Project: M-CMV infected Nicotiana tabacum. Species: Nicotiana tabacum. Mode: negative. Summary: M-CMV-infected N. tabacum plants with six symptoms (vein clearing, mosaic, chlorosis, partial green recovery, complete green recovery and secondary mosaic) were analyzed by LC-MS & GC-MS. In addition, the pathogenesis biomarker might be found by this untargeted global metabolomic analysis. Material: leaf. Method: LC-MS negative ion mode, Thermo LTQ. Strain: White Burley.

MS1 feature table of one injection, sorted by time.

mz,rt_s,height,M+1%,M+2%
640.7,229,1.0e3,-,-
401.3,230,9.0e3,-,-
685.4,230,2.9e3,35,-
329.3,230,2.0e3,-,-
417.3,230,1.7e3,-,-
561.3,230,1.4e3,-,-
377.2,230,1.3e3,-,-
666.5,230,1.2e3,-,-
275.3,230,1.0e3,-,-
339.2,230,5.5e3,-,-
297.2,230,3.3e3,-,-
357.2,231,5.8e3,-,-
257.2,231,2.4e3,-,-
209.2,231,2.1e3,-,-
581.6,231,1.9e3,35,-
381.4,231,1.4e3,-,-
521.3,231,1.1e3,-,-
451.2,232,2.1e3,45,-
391.1,232,1.8e3,39,-
405.2,232,1.7e3,-,-
527.4,232,1.5e3,-,-
447.4,232,1.2e3,-,-
446.6,232,1.1e3,-,-
488.5,232,1.1e3,-,-
528.3,232,1.1e3,-,-
459.3,232,1.0e3,-,-
343.4,232,5.6e3,24,-
301.2,232,3.9e3,-,-
313.2,232,2.8e3,-,-
445.4,232,1.9e3,-,-
160.2,232,1.8e3,-,-
771.5,232,1.4e3,-,-
429.3,232,1.3e3,-,-
334.3,232,1.1e3,-,-
470.5,232,1.1e3,-,-
220.1,233,2.8e3,-,-
96.3,233,2.5e3,-,-
265.1,233,2.3e3,-,-
174.1,233,2.1e3,-,-
285.2,233,2.0e3,-,-
647.4,233,1.7e3,-,-
544.0,233,1.2e3,-,-
528.6,233,1.1e3,-,-
395.2,233,9.9e2,-,-
92.3,233,9.9e3,-,-
821.3,233,3.6e3,-,-
564.8,233,3.2e3,26,-
510.6,233,2.3e3,-,-
471.3,233,1.6e3,-,-
540.4,233,1.3e3,-,-
351.1,233,1.2e3,-,-
436.2,233,1.2e3,-,-
542.3,234,7.0e3,-,-
485.3,234,3.1e3,-,-
827.3,234,2.3e3,41,-
587.1,234,2.3e3,38,-
509.6,234,1.9e3,-,-
586.3,234,1.7e3,-,-
595.2,234,1.2e3,-,-
413.3,234,5.4e3,25,-
312.3,234,3.0e3,-,-
140.1,234,1.7e3,-,-
648.5,234,1.1e3,65,-
419.2,234,1.0e3,-,-
659.2,235,2.1e3,63,30
335.1,235,1.1e3,-,-
445.4,235,3.6e3,-,-
659.4,235,1.3e3,-,-
733.2,236,3.8e3,50,-
467.3,236,2.8e3,-,-
277.2,236,2.5e3,-,-
245.0,236,2.4e3,-,-
627.2,236,1.7e3,44,-
278.3,236,1.5e3,-,-
308.3,236,1.8e3,-,-
279.2,236,1.7e3,-,-
348.3,236,1.1e3,-,-
629.2,237,2.3e3,39,-
340.3,237,1.8e3,-,-
509.2,237,1.2e3,-,-
598.5,237,1.1e3,-,-
342.2,237,7.1e3,-,-
424.9,237,4.2e3,-,-
541.5,237,3.2e3,-,-
413.3,237,3.1e3,-,-
803.2,237,2.7e3,55,-
249.1,237,2.4e3,-,-
468.5,237,2.2e3,-,-
201.1,237,2.1e3,-,-
501.1,237,1.7e3,-,-
484.3,237,1.3e3,-,-
426.2,237,1.2e3,-,-
364.7,237,1.2e3,-,-
357.3,238,8.4e3,19,-
463.3,238,4.0e3,32,-
281.3,238,3.0e3,-,-
578.5,238,1.1e3,-,-
510.2,238,9.9e2,-,-
579.5,238,9.8e2,-,-
542.7,238,8.7e3,25,-
601.5,238,5.0e3,34,-
301.1,238,2.5e3,33,23
300.3,238,2.3e3,-,-
517.4,238,1.6e3,51,-
395.5,238,1.5e3,-,-
495.2,238,1.3e3,-,-
511.2,238,1.2e3,40,-
836.4,238,1.1e3,-,-
375.2,239,1.6e3,-,-
389.3,239,2.3e3,-,-
369.2,239,2.3e3,-,-
215.1,239,1.8e3,-,-
359.3,239,1.6e3,-,-
533.2,239,1.3e3,-,-
840.8,239,1.3e3,-,-
885.3,239,1.2e3,61,-
803.6,239,1.1e3,-,-
537.4,239,1.0e3,-,-
841.4,240,6.3e3,47,17
409.3,240,4.6e3,-,-
410.0,240,2.7e3,-,-
863.3,240,2.6e3,62,-
86.1,240,1.9e3,-,-
469.4,240,1.5e3,-,-
289.2,240,1.2e3,-,-
370.3,240,9.9e2,-,-
317.4,240,9.8e2,-,-
393.3,240,3.7e3,28,-
489.4,240,3.4e3,38,-
805.5,240,3.3e3,-,-
849.4,240,2.9e3,40,-
563.3,241,8.0e3,37,-
265.1,241,6.6e3,18,-
267.2,241,3.6e3,23,-
425.2,241,3.2e3,-,-
486.6,241,1.3e3,-,-
567.1,241,1.2e3,-,-
238.4,241,1.2e3,-,-
634.5,241,1.1e3,-,-
542.2,241,9.3e3,-,-
479.5,241,8.4e3,-,-
461.3,241,1.9e3,-,-
310.2,241,1.7e3,-,-
290.2,242,4.7e3,-,-
889.1,242,4.5e3,-,-
299.2,242,3.1e3,-,-
483.3,242,3.1e3,-,-
415.3,242,2.4e3,-,-
291.2,242,1.9e3,-,-
478.8,242,1.5e3,-,-
401.2,242,1.5e3,41,-
443.6,242,1.3e3,-,-
557.3,242,1.3e3,-,-
462.2,242,1.2e3,-,-
247.0,242,1.1e3,-,-
663.4,242,1.0e3,-,-
160.2,242,2.8e3,-,-
277.3,242,2.1e3,-,-
499.2,242,1.8e3,-,-
474.5,242,1.6e3,-,-
292.3,242,1.1e3,-,-
491.3,243,2.8e3,31,-
674.4,243,1.1e3,-,-
472.4,243,3.3e3,46,-
607.4,243,2.5e3,44,-
577.3,243,2.2e3,-,-
395.3,243,1.7e3,-,-
623.2,243,1.5e3,-,-
353.2,243,1.1e3,-,-
289.2,244,4.7e3,-,-
647.1,244,2.1e3,-,-
237.0,244,1.6e3,-,-
627.4,244,1.5e3,-,-
323.2,244,4.8e3,25,-
357.1,244,4.7e3,-,-
564.4,244,2.5e3,-,-
315.2,244,1.9e3,-,-
566.4,244,1.7e3,-,-
306.2,244,1.7e3,-,-
457.3,244,1.4e3,-,-
967.0,244,1.2e3,-,-
453.5,244,1.1e3,-,-
763.5,244,9.8e2,-,-
603.3,244,5.7e3,37,15
265.1,244,2.6e3,26,-
285.2,244,2.0e3,-,-
264.2,244,1.7e3,-,-
854.8,245,2.0e3,-,-
301.2,245,1.5e3,-,-
511.1,245,1.5e3,44,-
282.2,245,1.1e3,-,-
626.5,245,1.0e3,-,-
393.3,246,5.3e3,-,-
339.2,246,3.0e3,-,-
211.1,246,1.8e3,-,-
340.4,246,1.2e3,-,-
535.4,246,1.2e3,-,-
579.3,246,9.9e2,-,-
470.5,246,1.4e3,-,-
597.4,246,1.1e3,-,-
